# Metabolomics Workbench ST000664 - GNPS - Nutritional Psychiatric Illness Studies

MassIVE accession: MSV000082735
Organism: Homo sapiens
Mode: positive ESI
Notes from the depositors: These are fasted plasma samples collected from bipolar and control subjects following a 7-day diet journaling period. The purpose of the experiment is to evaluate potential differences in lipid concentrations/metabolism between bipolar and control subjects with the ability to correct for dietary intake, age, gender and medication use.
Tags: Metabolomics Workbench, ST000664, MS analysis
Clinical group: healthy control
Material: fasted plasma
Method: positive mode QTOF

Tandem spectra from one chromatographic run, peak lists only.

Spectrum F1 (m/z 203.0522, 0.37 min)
Top: 120.966, 203.053 | Mid: 96.921 | Low: 82.943, 104.993, 113.946, 145.105

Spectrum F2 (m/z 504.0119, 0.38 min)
Top: 112.892, 114.891, 278.904, 344.730, 429.946 | High: 136.940, 176.003, 208.011, 262.755, 268.833, 340.011, 340.053, 443.917

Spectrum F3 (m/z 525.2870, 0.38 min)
Top: 525.281 | High: 114.892, 278.898, 360.959, 442.903 | Mid: 98.917, 112.896, 120.964, 136.938, 138.936, 202.972, 218.944, 260.924, 262.925, 270.826, 278.956, 284.972, 294.876, 300.947, 344.984, 360.906, 382.949, 426.928, 442.955 | Low: 244.954, 262.982, 268.826, 426.765

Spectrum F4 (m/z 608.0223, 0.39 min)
Top: 112.895, 114.892, 136.940, 182.059, 292.870 | High: 165.965, 218.943, 234.917, 262.763, 268.836, 270.839, 293.885, 294.868, 316.921, 329.972, 332.891, 427.769, 442.910, 443.918, 474.850, 525.953, 526.235 | Mid: 300.942, 451.816, 464.941, 472.871, 525.886, 570.836

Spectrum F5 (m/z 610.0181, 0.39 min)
Top: 112.895, 114.891, 136.938, 270.828, 292.876, 294.873, 316.920 | High: 218.945, 234.908, 268.832, 276.901, 286.802, 308.845, 328.775, 392.908, 428.762, 464.787, 510.773, 511.931, 535.819 | Mid: 166.954, 300.946, 310.851, 326.985, 331.956, 459.882, 511.753, 526.730

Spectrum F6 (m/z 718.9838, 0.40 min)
Top: 292.876 | High: 112.897, 268.832, 276.901, 300.949, 456.881, 522.743, 538.883, 554.853 | Mid: 136.940, 218.942, 234.918, 284.809, 308.851, 316.917, 398.926, 424.774, 440.914, 448.806, 464.795, 472.856, 480.927, 538.700, 538.724, 562.765, 620.720, 620.887, 636.867

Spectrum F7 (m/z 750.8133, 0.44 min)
Top: 292.877, 472.857, 570.837, 652.837, 750.814 | High: 308.853, 316.919, 554.860, 586.817 | Mid: 112.895, 136.941, 210.876, 218.939, 234.918, 276.901, 300.940, 332.893, 374.879, 390.851, 398.927, 456.877, 456.898, 488.828, 496.903, 554.695, 578.915, 594.883, 668.804

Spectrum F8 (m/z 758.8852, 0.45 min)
Top: 316.919, 480.928, 578.901, 758.881 | High: 218.942, 300.947, 398.923, 496.896, 562.925, 660.906 | Mid: 136.939, 234.916, 292.871, 308.850, 332.894, 382.949, 414.902, 464.783, 464.953, 562.783, 594.873, 660.747 | Low: 284.800, 284.973, 480.754, 562.754, 578.731, 594.909

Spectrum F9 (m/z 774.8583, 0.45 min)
Top: 316.920, 496.899, 578.901, 594.878, 774.858 | High: 234.917, 398.923, 480.928, 676.876 | Mid: 136.940, 218.944, 300.946, 332.894, 414.898, 512.877, 610.862 | Low: 284.805, 294.879, 382.792, 480.769, 560.850, 578.736, 594.840, 594.938, 602.762, 676.706, 692.865, 714.781

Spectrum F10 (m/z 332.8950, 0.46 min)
Top: 136.940, 234.918 | Mid: 332.895

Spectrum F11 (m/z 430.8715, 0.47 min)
Top: 136.940, 234.917, 332.895 | Mid: 430.872 | Low: 370.992

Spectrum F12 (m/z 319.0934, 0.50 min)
Top: 138.938, 319.096 | High: 136.940, 218.943, 220.941 | Mid: 94.928, 236.906, 236.920, 274.906 | Low: 94.936, 122.927, 160.903, 176.867, 176.878, 176.936, 220.904, 234.928, 236.950, 258.993

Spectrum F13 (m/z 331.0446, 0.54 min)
Top: 331.044 | High: 225.053, 269.046, 287.055 | Mid: 181.066, 207.042, 251.031, 270.950 | Low: 56.966, 72.964, 109.992, 124.008, 125.985, 127.998, 137.036, 138.027, 140.004, 149.021, 163.049, 170.010, 179.051, 181.026, 195.044, 198.005, 213.059, 243.064, 305.068, 314.276

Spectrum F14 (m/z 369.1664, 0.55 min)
Top: 270.952, 369.167 | High: 105.072, 279.002, 279.016, 325.014 | Mid: 112.897, 119.054, 136.939, 271.052, 286.964, 294.931, 306.994, 322.994, 333.272 | Low: 79.056, 137.055, 160.906, 286.926

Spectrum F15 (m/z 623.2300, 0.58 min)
Top: 623.224 | Mid: 209.201, 237.082, 325.095, 337.091 | Low: 195.033, 385.157, 409.154, 409.177, 425.137, 427.134, 432.232, 453.163, 525.180

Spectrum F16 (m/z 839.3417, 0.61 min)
Top: 453.168 | High: 425.137 | Mid: 839.341

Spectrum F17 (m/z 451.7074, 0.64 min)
Top: 416.310 | High: 434.319 | Mid: 323.276, 434.338

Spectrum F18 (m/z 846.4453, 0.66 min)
Top: 415.211 | High: 432.238 | Mid: 119.086, 281.139, 846.440 | Low: 135.081, 295.119, 397.200

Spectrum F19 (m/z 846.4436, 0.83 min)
Top: 415.212 | High: 432.238 | Mid: 119.086, 281.139, 846.438 | Low: 135.080

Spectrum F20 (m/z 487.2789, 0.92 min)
Top: 487.282 | High: 59.063 | Low: 73.079, 100.111, 119.090, 232.982, 266.227, 279.001, 324.908, 416.371, 417.206, 420.975, 426.959, 427.010, 427.033, 427.153, 427.234, 434.344, 445.034, 445.217, 470.240, 485.703, 485.739

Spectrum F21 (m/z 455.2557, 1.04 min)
Top: 455.255 | High: 59.062 | Low: 263.132, 438.358

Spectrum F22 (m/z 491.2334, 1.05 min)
Top: 491.227 | High: 59.062 | Low: 185.077, 432.226, 455.361, 473.354

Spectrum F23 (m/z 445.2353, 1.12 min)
Top: 445.236 | High: 59.062 | Mid: 195.034, 340.980 | Low: 119.083, 133.099, 325.167, 400.208, 427.010

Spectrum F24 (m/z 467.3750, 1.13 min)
Top: 413.338, 431.352 | High: 273.269, 449.357 | Mid: 55.057, 91.060, 137.132, 272.257, 291.233, 301.253, 315.241, 389.352, 403.354, 407.162, 423.163, 449.376 | Low: 59.063, 371.333, 407.339

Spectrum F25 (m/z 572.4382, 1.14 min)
Top: 572.438 | Mid: 133.086, 415.254, 555.414 | Low: 71.089, 89.063, 117.092, 151.116, 177.111, 184.068, 185.188, 221.135, 229.212, 273.241, 274.264, 327.208, 371.226, 415.278, 431.208, 475.029, 490.284, 501.396, 519.402, 537.409

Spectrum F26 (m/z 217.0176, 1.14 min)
Top: 217.019 | Mid: 98.975, 158.012 | Low: 97.992, 102.056

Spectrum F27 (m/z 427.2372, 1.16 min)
Top: 59.063, 427.238 | Mid: 149.021, 232.988, 324.323, 344.998, 409.285 | Low: 233.003

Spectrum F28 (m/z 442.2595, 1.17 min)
Top: 263.128, 397.201 | High: 442.261 | Mid: 119.085, 135.080 | Low: 69.036, 85.027, 129.053, 207.101, 425.299

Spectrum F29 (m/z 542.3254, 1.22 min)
Top: 542.320 | High: 525.180 | Mid: 184.073 | Low: 86.097, 104.108, 125.000, 146.984, 163.014, 337.020, 337.269, 469.124, 483.240, 483.264, 524.310, 525.404

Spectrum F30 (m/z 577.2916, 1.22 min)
Top: 577.289 | Mid: 59.062, 419.182, 560.398 | Low: 133.088, 177.123, 178.122, 195.035, 210.127, 233.197, 234.195, 238.998, 243.093, 277.214, 278.223, 321.244, 447.261, 448.258, 456.925, 496.879, 519.319, 525.884, 559.353, 559.405

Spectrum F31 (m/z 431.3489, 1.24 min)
Top: 59.062, 431.347 | High: 237.081 | Mid: 116.969, 195.035, 414.298 | Low: 187.148

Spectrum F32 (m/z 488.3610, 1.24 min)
Top: 471.332, 488.359 | High: 359.210 | Mid: 121.064, 165.090, 177.110, 209.112, 233.182, 253.137, 277.216 | Low: 89.060, 133.088, 147.077, 274.270, 277.240, 391.354, 399.364, 428.014, 471.260

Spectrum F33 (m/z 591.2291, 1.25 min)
Top: 195.036 | Mid: 116.966, 532.248 | Low: 59.063, 152.991, 397.298, 533.367, 555.427

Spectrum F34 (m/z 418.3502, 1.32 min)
Top: 418.350 | Mid: 355.278, 383.281, 383.317, 400.330 | Low: 59.062, 71.049, 81.075, 97.064, 139.116, 145.099, 260.219, 288.202, 299.001, 299.254, 373.301, 382.316, 401.207, 401.272

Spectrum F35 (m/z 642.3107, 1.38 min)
Top: 642.309 | High: 582.285 | Mid: 104.108, 343.196, 479.173, 479.211, 526.247, 526.273 | Low: 195.038, 296.058, 463.207, 477.167, 521.352, 523.218

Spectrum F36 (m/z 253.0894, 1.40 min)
Top: 116.968, 195.035 | High: 59.063 | Mid: 134.978, 253.089 | Low: 88.938, 114.953, 152.990

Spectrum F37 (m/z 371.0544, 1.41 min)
Top: 195.039, 371.054 | High: 59.061, 116.968, 159.018 | Mid: 147.085, 215.081, 259.185 | Low: 59.070, 101.059, 184.847, 329.011

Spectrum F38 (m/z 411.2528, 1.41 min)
Top: 411.250 | Mid: 217.017, 358.273 | Low: 59.064, 119.087, 133.086, 149.024, 150.029, 177.118, 239.150, 240.149, 263.127, 293.010, 351.047, 393.332, 394.222

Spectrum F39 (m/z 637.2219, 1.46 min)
Top: 637.219 | Mid: 59.063, 620.441 | Low: 133.086, 134.091, 177.119, 184.064, 247.209, 248.215, 267.183, 292.236, 293.242, 312.197, 336.259, 337.252, 337.273, 559.371, 577.362, 619.419, 619.445, 635.178

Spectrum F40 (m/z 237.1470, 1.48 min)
Top: 116.968, 195.036 | Mid: 88.939, 98.976, 114.952, 134.981, 159.000 | Low: 152.991, 159.033, 177.012

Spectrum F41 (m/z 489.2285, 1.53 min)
Top: 489.228 | High: 105.070 | Mid: 119.048, 195.034, 237.083, 387.109, 472.340 | Low: 295.197, 395.281

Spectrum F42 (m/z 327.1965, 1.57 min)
Top: 119.086 | High: 267.166 | Mid: 103.041, 207.101, 235.149, 285.171, 327.197 | Low: 91.056, 98.984, 117.070, 147.078, 153.074, 207.117, 215.025, 220.126, 233.041, 251.046, 253.162, 285.183

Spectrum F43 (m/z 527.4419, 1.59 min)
Top: 527.437 | High: 59.063 | Mid: 327.205, 328.204, 467.152 | Low: 124.998, 133.087, 184.079

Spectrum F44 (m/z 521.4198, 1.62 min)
Top: 184.072, 195.036, 521.419 | High: 104.107, 185.075, 503.333 | Mid: 105.118, 116.966, 338.291, 375.362, 391.364, 461.249, 462.247, 485.390, 503.397, 519.674 | Low: 87.104, 124.998, 315.271, 337.276, 461.294, 503.424

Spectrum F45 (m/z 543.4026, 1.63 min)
Top: 543.396 | High: 349.178 | Mid: 59.062, 217.019, 483.247, 484.250, 509.255, 518.322 | Low: 59.070, 86.101, 104.103, 133.088, 146.979, 184.077, 256.962, 338.289, 349.267, 459.250, 499.198, 507.272, 518.340

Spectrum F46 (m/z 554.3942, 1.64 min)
Top: 496.341 | Mid: 184.074, 478.330, 554.393 | Low: 104.107

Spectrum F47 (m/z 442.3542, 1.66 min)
Top: 442.348 | Mid: 271.151 | Low: 59.064, 71.087, 89.062, 116.105, 121.065, 133.094, 210.110, 210.121, 271.162, 291.154, 292.231, 312.995, 315.173, 316.173, 316.187, 327.293, 369.052, 369.068, 382.167, 397.296, 407.245, 425.226, 425.248, 425.335

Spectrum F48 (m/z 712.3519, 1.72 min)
Top: 518.319 | High: 459.243 | Mid: 712.344 | Low: 104.107

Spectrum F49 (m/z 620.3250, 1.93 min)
Top: 620.325 | Mid: 504.277, 560.313 | Low: 104.107, 184.077, 236.991, 282.047, 319.194, 321.212, 339.218, 340.165, 426.353, 426.369, 445.202, 457.197, 475.225, 485.272, 501.234, 504.358, 540.460, 560.200, 603.386, 618.472

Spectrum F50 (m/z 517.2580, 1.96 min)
Top: 517.259 | High: 119.085 | Mid: 105.069, 119.048, 133.067, 243.104, 500.361 | Low: 59.064, 217.025, 236.970, 383.203, 397.176, 455.116

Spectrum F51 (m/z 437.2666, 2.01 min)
Top: 319.201, 437.265 | High: 59.063, 256.965, 378.236 | Mid: 320.208, 337.209, 377.146, 377.250, 379.213
